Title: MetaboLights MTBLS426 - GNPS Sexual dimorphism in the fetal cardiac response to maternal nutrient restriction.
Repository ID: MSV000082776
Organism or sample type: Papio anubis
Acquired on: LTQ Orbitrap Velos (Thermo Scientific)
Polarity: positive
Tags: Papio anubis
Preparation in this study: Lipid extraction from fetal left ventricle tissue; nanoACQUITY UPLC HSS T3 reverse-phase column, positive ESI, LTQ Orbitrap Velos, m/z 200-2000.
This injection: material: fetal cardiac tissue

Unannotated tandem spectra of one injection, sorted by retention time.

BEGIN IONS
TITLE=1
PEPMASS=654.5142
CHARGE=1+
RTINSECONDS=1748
311.3614 402
598.4473 157
637.6045 999
END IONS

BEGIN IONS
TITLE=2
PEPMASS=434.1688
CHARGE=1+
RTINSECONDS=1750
237.0958 321
385.1744 999
417.3658 216
END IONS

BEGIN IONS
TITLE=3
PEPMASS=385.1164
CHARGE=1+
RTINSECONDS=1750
97.0645 53
109.0646 110
149.0445 132
163.0603 999
181.0708 253
237.0767 35
281.0504 248
297.0448 40
299.0615 238
324.3257 590
367.3335 58
END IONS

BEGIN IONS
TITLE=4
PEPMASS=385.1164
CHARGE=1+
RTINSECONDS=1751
163.0367 999
180.9817 43
329.3057 52
367.4526 167
END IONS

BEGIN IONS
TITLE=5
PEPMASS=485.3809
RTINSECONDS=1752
133.0857 38
177.0588 30
226.0606 27
241.0830 32
254.8201 32
329.1719 31
395.6568 27
442.8556 29
456.3063 34
485.3793 999
END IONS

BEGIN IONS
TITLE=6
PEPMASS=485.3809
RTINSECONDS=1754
137.0616 199
145.0872 145
179.0928 90
195.0639 117
196.1728 95
202.2604 248
223.2036 117
256.1284 112
284.2170 209
285.2645 164
289.3284 172
291.2588 114
313.2545 111
325.2967 104
329.2984 105
340.2672 75
343.2238 110
355.3555 78
359.3472 380
365.3574 143
381.2808 88
385.3961 311
390.1759 181
401.2635 137
412.3688 165
422.2897 153
425.2939 387
426.7360 216
428.4493 158
439.6938 240
441.3937 128
445.0161 90
451.7662 131
467.4497 999
468.5610 523
477.2676 137
END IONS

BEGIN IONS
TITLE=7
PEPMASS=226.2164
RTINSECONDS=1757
84.1048 63
99.9909 257
111.0178 37
120.1507 88
123.0322 66
137.0748 116
165.9702 177
167.1762 270
169.1941 68
180.1988 43
184.1018 198
208.1042 999
209.0479 181
END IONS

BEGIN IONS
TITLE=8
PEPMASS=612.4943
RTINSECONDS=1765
133.0859 75
311.2943 763
312.2977 999
313.3006 858
END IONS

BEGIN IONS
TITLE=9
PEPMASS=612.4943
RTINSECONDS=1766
311.2938 102
312.3895 129
313.3288 148
594.5179 71
595.5699 999
END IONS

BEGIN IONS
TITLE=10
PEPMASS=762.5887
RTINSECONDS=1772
165.9363 50
183.9849 999
185.1665 97
276.9207 43
496.4528 47
526.5951 32
577.6032 659
621.6886 62
634.7889 41
716.5719 120
719.6501 67
730.6586 35
744.4164 87
745.5881 257
END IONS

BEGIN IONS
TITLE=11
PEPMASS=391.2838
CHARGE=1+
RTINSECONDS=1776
113.0470 298
148.9402 999
166.9095 231
261.1635 127
279.1554 777
338.1131 129
END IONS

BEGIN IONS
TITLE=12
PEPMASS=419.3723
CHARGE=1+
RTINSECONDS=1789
89.0789 78
133.0288 237
151.0625 72
177.0484 209
195.0628 999
312.3334 36
313.3097 210
357.3853 68
375.4007 70
401.4203 97
END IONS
